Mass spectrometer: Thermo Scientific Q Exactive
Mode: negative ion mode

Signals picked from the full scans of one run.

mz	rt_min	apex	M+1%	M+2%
141.071	7.02	3.1e5	6	-
123.947	7.02	9.1e4	-	-
125.946	7.02	7.1e4	-	-
125.855	7.02	7.0e4	-	-
83.001	7.02	4.6e4	-	-
182.921	7.02	4.3e4	-	-
320.092	7.03	2.4e5	10	-
347.103	7.03	2.0e5	-	-
247.843	7.03	9.6e4	-	-
140.964	7.07	2.8e5	-	-
144.067	7.07	1.0e5	-	-
170.046	7.07	4.3e4	-	-
296.052	7.08	1.1e5	-	-
348.107	7.08	2.9e4	-	-
141.071	7.11	2.3e5	-	-
342.112	7.11	3.8e4	-	-
83.050	7.11	3.2e4	-	-
404.105	7.12	6.9e4	-	-
483.133	7.12	4.5e4	-	-
403.134	7.12	2.8e4	-	-
141.070	7.13	3.3e5	-	-
242.052	7.15	5.1e4	-	-
341.109	7.16	2.4e5	-	-
182.922	7.16	5.2e4	-	-
99.009	7.18	1.7e5	-	-
122.025	7.19	8.8e4	-	-
193.035	7.20	2.0e5	-	-
283.029	7.20	2.8e4	-	-
212.093	7.21	9.8e4	-	-
240.081	7.22	5.7e4	-	-
117.061	7.22	4.8e4	-	-
129.019	7.23	2.9e5	-	-
166.015	7.24	1.7e5	-	-
141.071	7.26	3.3e5	-	-
186.104	7.28	1.7e5	-	-
83.001	7.29	4.5e4	-	-
146.103	7.29	3.6e4	-	-
226.801	7.32	1.1e5	-	-
83.050	7.32	4.7e4	-	-
225.796	7.33	1.8e5	-	-
157.871	7.34	7.8e4	-	-
227.794	7.35	4.3e4	-	-
120.987	7.36	3.1e4	-	-
125.854	7.37	8.6e4	-	-
141.070	7.39	3.2e5	-	-
196.073	7.39	2.8e4	-	-
216.830	7.40	9.6e4	-	-
125.945	7.40	8.8e4	-	-
182.010	7.40	5.5e4	-	-
141.071	7.42	3.2e5	-	-
214.833	7.43	3.0e5	-	-
146.102	7.43	1.4e5	-	-
355.995	7.43	2.8e4	-	-
145.989	7.44	1.1e5	-	-
171.139	7.44	1.1e5	-	-
238.877	7.44	7.1e4	-	-
124.899	7.44	3.8e4	-	-
104.007	7.44	2.8e4	-	-
169.850	7.45	1.1e5	-	-
244.014	7.45	3.3e4	-	-
140.963	7.46	2.0e5	-	-
288.120	7.46	8.9e4	-	-
103.059	7.46	8.6e4	-	-
359.045	7.46	6.9e4	-	-
144.030	7.46	4.1e4	-	-
275.114	7.46	3.4e4	-	-
231.023	7.47	1.9e5	-	-
125.946	7.47	6.9e4	-	-
290.024	7.47	5.6e4	-	-
123.947	7.48	1.0e5	-	-
250.031	7.49	2.5e5	9	-
228.049	7.49	2.0e5	9	-
315.081	7.49	1.3e5	-	-
337.063	7.49	8.1e4	23	-
97.994	7.49	5.5e4	-	-
332.034	7.49	5.3e4	-	-
83.001	7.49	4.9e4	-	-
475.111	7.49	3.9e4	-	-
123.989	7.49	3.5e4	-	-
140.963	7.50	3.1e5	-	-
123.858	7.50	1.0e5	-	-
125.855	7.50	8.0e4	-	-
100.040	7.50	3.9e4	-	-
497.093	7.52	5.5e4	-	-
519.075	7.52	4.1e4	-	-
132.038	7.52	2.9e4	-	-
132.965	7.54	1.2e5	-	-
173.057	7.55	5.1e4	-	-
98.056	7.55	4.4e4	-	-
664.117	7.56	7.3e4	22	-
206.058	7.56	3.2e4	-	-
413.124	7.57	4.7e4	-	-
312.172	7.57	3.4e4	-	-
304.061	7.59	1.1e5	-	-
241.012	7.59	3.2e4	-	-
141.071	7.60	3.1e5	-	-
272.089	7.60	1.9e5	-	-
635.142	7.60	5.9e4	-	-
307.076	7.60	4.8e4	-	-
115.077	7.61	1.3e5	-	-
100.004	7.61	7.5e4	-	-
344.033	7.61	3.2e4	-	-
430.390	7.61	3.1e4	-	-
404.044	7.61	2.8e4	-	-
132.965	7.62	2.5e5	-	-
135.019	7.62	2.2e5	-	-
71.014	7.62	1.9e5	-	-
116.007	7.62	5.8e4	-	-
118.014	7.62	5.2e4	-	-
613.160	7.62	4.1e4	-	-
335.171	7.62	3.4e4	-	-
350.041	7.63	1.8e5	12	-
236.988	7.63	8.4e4	-	-
679.106	7.63	4.6e4	-	-
159.011	7.63	3.6e4	-	-
125.950	7.63	3.4e4	-	-
413.170	7.63	3.2e4	-	-
254.078	7.63	3.1e4	-	-
179.038	7.64	1.7e5	-	-
321.087	7.64	1.4e5	-	-
410.062	7.64	9.4e4	-	-
432.043	7.64	6.5e4	-	-
307.075	7.64	6.2e4	-	-
279.035	7.64	4.9e4	-	-
105.961	7.64	4.7e4	-	-
224.068	7.64	4.2e4	-	-
657.124	7.64	4.0e4	-	-
305.045	7.64	3.5e4	-	-
288.066	7.64	3.2e4	-	-
391.054	7.64	2.9e4	-	-
305.904	7.65	9.4e4	-	-
95.952	7.65	9.0e4	-	-
307.074	7.65	6.7e4	-	-
111.947	7.65	3.7e4	-	-
83.001	7.66	5.1e4	-	-
120.987	7.66	3.0e4	-	-
140.964	7.67	3.0e5	-	-
72.993	7.67	8.2e4	-	-
305.907	7.67	7.1e4	-	-
353.149	7.68	2.8e4	-	-
79.957	7.69	1.2e5	-	-
140.963	7.70	2.7e5	-	-
133.063	7.70	2.1e5	-	-
123.858	7.71	6.3e4	-	-
372.022	7.71	4.6e4	-	-
305.056	7.71	2.9e4	-	-
213.186	7.71	2.8e4	-	-
141.070	7.72	2.8e5	-	-
410.563	7.72	5.2e4	62	-
133.033	7.72	4.1e4	-	-
88.040	7.74	1.1e5	-	-
140.964	7.75	3.0e5	-	-
305.906	7.75	4.7e4	-	-
179.038	7.78	1.8e5	-	-
403.556	7.78	4.7e4	-	-
135.040	7.78	3.7e4	-	-
247.971	7.78	2.8e4	-	-
141.070	7.79	3.1e5	-	-
125.854	7.79	6.7e4	-	-
140.963	7.80	3.2e5	5	-
267.066	7.83	3.4e4	-	-
140.964	7.86	2.8e5	-	-
123.946	7.87	8.6e4	-	-
141.071	7.88	3.1e5	-	-
132.965	7.89	8.8e4	-	-
125.854	7.89	6.5e4	-	-
145.971	7.90	3.2e4	-	-
142.051	7.93	4.5e4	-	-
141.071	7.94	3.1e5	-	-
123.946	7.94	8.9e4	-	-
125.945	7.94	6.7e4	-	-
182.043	7.94	4.2e4	-	-
121.072	7.94	3.0e4	-	-
167.852	7.95	8.3e4	-	-
112.041	7.97	9.5e4	-	-
179.038	8.00	1.6e5	10	-
140.963	8.02	3.1e5	-	-
394.135	8.02	3.4e4	-	-
159.869	8.06	6.2e4	-	-
176.984	8.06	3.6e4	-	-
182.921	8.06	3.2e4	-	-
140.963	8.07	3.1e5	-	-
228.932	8.09	3.6e4	-	-
141.071	8.10	3.1e5	-	-
270.942	8.10	5.4e4	-	-
157.872	8.11	1.6e5	-	-
182.922	8.13	3.8e4	-	-
84.022	8.13	3.0e4	-	-
140.963	8.15	3.1e5	-	-
123.858	8.15	9.9e4	-	-
125.854	8.15	7.7e4	-	-
227.794	8.15	3.8e4	-	-
310.935	8.16	3.9e4	-	-
101.981	8.16	3.8e4	-	-
217.108	8.16	3.7e4	-	-
157.871	8.17	8.3e4	-	-
123.947	8.18	9.0e4	-	-
125.945	8.18	7.4e4	-	-
133.064	8.18	4.6e4	-	-
84.028	8.20	1.3e5	-	-
246.981	8.21	1.5e5	-	-
225.796	8.21	1.5e5	-	-
204.971	8.21	1.4e5	-	-
286.974	8.21	6.5e4	-	-
333.156	8.21	3.7e4	-	-
345.016	8.21	3.1e4	-	-
352.946	8.21	3.1e4	-	-
331.176	8.21	2.8e4	-	-
242.176	8.22	9.4e4	-	-
328.984	8.22	5.0e4	-	-
162.960	8.22	4.9e4	-	-
175.036	8.22	2.9e4	-	-
179.038	8.24	1.8e5	-	-
221.801	8.28	2.7e5	-	-
277.129	8.28	9.1e4	-	-
206.058	8.28	6.8e4	-	-
217.108	8.28	4.7e4	-	-
215.838	8.29	3.3e5	-	-
123.858	8.29	9.3e4	-	-
413.124	8.29	7.3e4	-	-
404.058	8.29	7.0e4	-	-
83.050	8.29	4.4e4	-	-
132.966	8.29	3.6e4	-	-
247.119	8.29	3.0e4	-	-
155.066	8.29	2.9e4	-	-
120.987	8.29	2.9e4	-	-
387.026	8.29	2.8e4	-	-
607.078	8.29	2.8e4	-	-
403.556	8.30	3.1e5	-	-
217.836	8.30	1.3e5	-	-
304.115	8.30	1.2e5	-	-
219.563	8.30	3.6e4	-	-
125.855	8.31	7.3e4	-	-
83.001	8.31	5.4e4	-	-
173.956	8.32	3.2e5	-	-
223.798	8.32	2.9e5	-	-
382.551	8.32	1.5e5	24	-
83.001	8.32	5.8e4	-	-
178.815	8.32	3.9e4	-	-
172.961	8.33	3.1e4	-	-
253.086	8.34	3.1e4	-	-
176.817	8.36	3.0e4	-	-
138.860	8.37	4.0e4	-	-
136.863	8.39	2.4e5	-	-
136.862	8.39	7.4e4	-	-
184.919	8.39	2.8e4	-	-
134.866	8.40	2.5e5	-	-
98.964	8.40	3.6e4	-	-
249.840	8.40	2.8e4	-	-
141.071	8.41	2.9e5	-	-
98.956	8.41	1.8e5	-	-
200.945	8.41	1.6e5	-	-
178.963	8.41	9.3e4	-	-
216.909	8.41	3.7e4	-	-
159.887	8.41	2.9e4	-	-
282.948	8.42	6.9e4	-	-
271.999	8.42	6.5e4	-	-
118.942	8.42	4.1e4	-	-
97.960	8.42	3.5e4	-	-
219.007	8.42	3.0e4	-	-
276.931	8.42	2.9e4	-	-
224.803	8.43	2.8e5	-	-
226.801	8.43	1.2e5	-	-
245.845	8.43	9.1e4	-	-
247.843	8.43	8.1e4	-	-
228.799	8.43	3.8e4	-	-
203.930	8.43	3.3e4	-	-
275.150	8.43	2.8e4	-	-
182.922	8.44	6.4e4	-	-
179.919	8.44	3.4e4	-	-
143.991	8.45	1.5e5	-	-
103.957	8.46	2.4e5	-	-
179.038	8.46	1.7e5	9	-
123.947	8.46	9.0e4	-	-
151.026	8.46	7.0e4	-	-
189.052	8.46	5.1e4	-	-
106.041	8.47	1.2e5	-	-
180.924	8.49	2.0e5	-	-
238.877	8.49	7.3e4	-	-
140.964	8.50	3.2e5	-	-
270.003	8.50	1.7e5	-	-
105.955	8.50	1.3e5	-	-
110.985	8.50	5.8e4	-	-
92.025	8.50	5.6e4	-	-
283.029	8.50	3.8e4	-	-
156.912	8.51	3.4e4	-	-
236.879	8.52	8.8e4	-	-
314.946	8.54	4.1e4	-	-
220.996	8.58	4.9e4	-	-
346.056	8.59	3.0e5	9	-
383.052	8.59	2.2e5	-	-
393.541	8.59	5.8e4	-	-
383.548	8.59	3.1e4	-	-
83.050	8.59	3.0e4	-	-
120.987	8.59	3.0e4	-	-
766.108	8.60	4.5e4	-	-
219.563	8.61	6.4e4	-	-
123.947	8.62	7.0e4	-	-
628.056	8.63	5.1e4	-	-
302.534	8.64	8.5e4	-	-
172.001	8.64	3.0e4	-	-
171.006	8.65	2.7e5	-	-
140.963	8.66	3.1e5	-	-
123.858	8.66	7.4e4	-	-
125.855	8.66	5.8e4	-	-
125.855	8.69	4.0e4	-	-
123.858	8.70	6.0e4	-	-
217.072	8.70	5.1e4	-	-
540.054	8.72	1.7e5	17	-
203.056	8.72	7.5e4	-	-
744.105	8.72	5.1e4	-	-
141.071	8.73	3.1e5	-	-
684.084	8.73	3.9e4	-	-
235.974	8.73	3.0e4	-	-
175.025	8.74	4.7e4	-	-
83.050	8.74	3.1e4	-	-
179.038	8.79	1.8e5	-	-
299.006	8.80	9.9e4	-	-
187.905	8.82	5.4e4	-	-
142.925	8.83	3.7e4	-	-
118.927	8.84	4.1e4	-	-
141.921	8.84	3.5e4	-	-
83.001	8.85	3.9e4	-	-
174.992	8.86	2.9e5	-	-
159.939	8.86	1.8e5	-	-
83.049	8.86	4.7e4	-	-
141.071	8.87	3.0e5	-	-
218.006	8.87	1.6e5	-	-
613.140	8.87	7.2e4	23	-
161.936	8.87	5.2e4	-	-
256.996	8.87	4.4e4	-	-
97.931	8.87	4.3e4	-	-
337.001	8.87	3.0e4	-	-
300.049	8.87	3.0e4	-	-
121.072	8.87	2.9e4	-	-
100.926	8.88	8.6e4	-	-
323.029	8.89	5.6e4	-	-
156.945	8.89	4.0e4	-	-
140.963	8.90	3.0e5	-	-
83.001	8.90	4.8e4	-	-
217.108	8.91	3.9e4	-	-
111.009	8.92	9.6e4	-	-
141.071	8.93	2.7e5	-	-
144.916	8.93	6.4e4	-	-
571.068	8.94	1.9e5	11	-
132.982	8.94	5.0e4	-	-
140.963	8.95	2.4e5	-	-
568.058	8.95	5.9e4	31	-
587.030	8.95	4.5e4	-	-
141.071	8.97	2.2e5	-	-
165.019	9.00	2.1e5	-	-
215.056	9.01	3.0e4	-	-
205.072	9.02	1.5e5	-	-
198.954	9.05	6.5e4	-	-
161.046	9.07	2.6e5	7	-
173.045	9.08	1.2e5	-	-
191.056	9.08	9.6e4	-	-
98.972	9.09	2.2e5	-	-
140.964	9.09	2.0e5	-	-
189.040	9.09	7.6e4	-	-
123.027	9.09	6.3e4	-	-
297.107	9.09	5.8e4	-	-
131.035	9.10	2.4e5	6	-
304.061	9.10	4.7e4	-	-
257.114	9.10	2.8e4	-	-
96.976	9.11	1.9e5	-	-
156.997	9.11	5.4e4	-	-
276.128	9.13	4.9e4	-	-
141.070	9.15	1.7e5	-	-
177.040	9.15	6.8e4	-	-
140.963	9.17	2.0e5	-	-
175.025	9.17	9.5e4	-	-
83.001	9.17	4.4e4	-	-
280.957	9.17	4.2e4	-	-
205.035	9.18	5.7e4	-	-
169.985	9.22	2.3e5	-	-
166.975	9.22	2.1e5	-	-
136.863	9.22	3.0e4	-	-
140.964	9.23	1.8e5	-	-
247.057	9.23	3.2e4	-	-
179.038	9.24	2.0e5	-	-
448.004	9.25	4.3e4	-	-
156.895	9.28	4.5e4	-	-
159.894	9.29	4.6e4	-	-
238.870	9.29	4.4e4	-	-
252.988	9.29	4.0e4	-	-
237.871	9.29	3.2e4	-	-
136.863	9.29	2.9e4	-	-
158.893	9.29	2.9e4	-	-
505.979	9.30	1.6e5	11	-
240.871	9.30	5.2e4	-	-
162.893	9.31	6.5e4	-	-
234.872	9.31	3.1e4	-	-
161.894	9.31	3.0e4	-	-
160.893	9.32	5.8e4	-	-
164.895	9.33	2.9e4	-	-
141.071	9.35	2.0e5	-	-
179.038	9.35	2.0e5	-	-
83.049	9.35	4.4e4	-	-
338.067	9.35	3.3e4	-	-
